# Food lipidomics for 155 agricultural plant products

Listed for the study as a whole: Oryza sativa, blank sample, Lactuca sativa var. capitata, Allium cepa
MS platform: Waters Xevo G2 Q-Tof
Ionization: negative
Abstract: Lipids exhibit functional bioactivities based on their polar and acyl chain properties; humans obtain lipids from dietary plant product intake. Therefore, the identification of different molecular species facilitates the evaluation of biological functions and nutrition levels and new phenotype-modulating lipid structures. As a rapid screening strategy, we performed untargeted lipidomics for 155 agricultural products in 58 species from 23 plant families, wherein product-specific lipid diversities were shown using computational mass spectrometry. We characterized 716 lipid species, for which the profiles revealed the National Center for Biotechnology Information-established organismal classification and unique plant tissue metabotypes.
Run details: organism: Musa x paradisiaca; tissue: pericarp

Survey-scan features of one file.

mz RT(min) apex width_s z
297.871 12.57 2.6e2 2 -
124.052 12.57 2.2e2 1 -
144.879 12.58 3.2e2 4 -
255.822 12.58 3.1e2 5 -
195.810 12.58 5.6e2 5 -
322.720 12.58 5.1e2 4 -
231.932 12.59 2.3e2 2 -
130.040 12.59 1.9e2 3 -
119.945 12.59 1.8e2 2 -
146.965 12.60 6.0e2 3 -
697.480 12.60 3.1e2 3 -
146.879 12.60 5.8e2 2 -
299.203 12.60 5.3e2 5 -
320.714 12.60 5.1e2 7 -
106.039 12.60 2.2e2 2 -
199.806 12.61 2.7e2 2 -
278.914 12.61 2.0e2 3 -
322.712 12.61 4.1e2 3 -
148.051 12.62 1.9e2 2 -
324.719 12.62 5.0e2 2 -
318.715 12.63 3.6e2 2 -
146.876 12.63 2.2e2 3 -
221.844 12.63 2.2e2 1 -
286.750 12.63 4.0e2 2 -
123.055 12.63 3.0e2 4 -
197.811 12.63 2.0e2 2 -
158.978 12.64 6.0e2 2 -
134.038 12.64 2.2e2 2 -
144.882 12.65 6.5e2 3 -
137.037 12.66 2.3e2 2 -
121.041 12.66 2.7e2 3 -
142.884 12.67 7.9e2 1 -
106.042 12.67 2.3e2 3 -
174.955 12.68 2.2e2 3 -
221.840 12.68 1.8e2 2 -
693.460 12.68 4.1e2 2 -
182.836 12.68 3.7e2 2 -
695.465 12.69 5.8e2 1 -
136.052 12.69 2.5e2 2 -
197.807 12.69 2.2e2 3 -
672.461 12.69 5.7e2 2 -
158.977 12.70 7.5e2 6 -
146.969 12.70 5.1e2 2 -
695.460 12.71 6.4e2 4 -
299.196 12.72 6.8e2 2 -
783.589 12.73 2.0e2 3 -
694.444 12.74 2.1e2 5 -
162.895 12.74 1.9e2 2 -
672.477 12.74 3.6e2 2 -
123.057 12.74 3.1e2 3 -
134.037 12.74 2.8e2 2 -
243.899 12.75 3.8e2 2 -
261.893 12.75 3.4e2 4 -
693.449 12.76 4.9e2 5 -
696.467 12.77 4.7e2 2 -
107.024 12.77 4.6e2 1 -
187.940 12.77 2.5e2 2 -
100.935 12.77 6.6e2 4 -
168.992 12.77 2.0e2 2 -
672.466 12.78 6.1e2 3 -
697.483 12.78 5.9e2 3 -
133.017 12.78 3.1e2 1 -
299.203 12.78 3.3e2 1 -
195.809 12.79 2.5e2 2 -
219.847 12.80 6.0e2 2 -
146.965 12.80 4.2e2 2 -
142.885 12.80 5.7e2 2 -
107.029 12.80 2.3e2 2 -
695.468 12.80 5.8e2 6 1
187.860 12.80 3.9e2 5 -
162.839 12.80 3.3e2 4 -
255.821 12.81 3.6e2 3 -
142.878 12.81 3.7e2 2 -
174.953 12.82 3.0e2 1 -
672.472 12.82 5.8e2 3 1
146.938 12.82 2.8e2 2 -
324.716 12.82 3.8e2 4 -
134.033 12.82 3.0e2 2 -
197.806 12.83 4.6e2 1 -
160.839 12.83 4.3e2 5 -
243.895 12.83 3.5e2 2 -
142.882 12.84 4.0e2 2 -
146.965 12.84 3.0e2 3 -
257.816 12.85 3.9e2 5 -
189.861 12.85 4.4e2 3 -
318.717 12.87 3.3e2 3 -
699.488 12.87 2.9e2 2 -
116.029 12.87 2.4e2 2 -
255.824 12.88 3.8e2 2 -
691.446 12.88 2.0e2 2 -
261.889 12.88 3.4e2 2 -
182.837 12.88 2.4e2 2 -
674.475 12.89 3.8e2 2 -
148.056 12.90 1.9e2 2 -
146.966 12.90 3.8e2 2 -
106.041 12.90 2.5e2 3 -
100.933 12.91 5.8e2 4 -
144.876 12.91 3.3e2 2 -
305.937 12.91 1.9e2 3 -
695.460 12.91 3.8e2 4 -
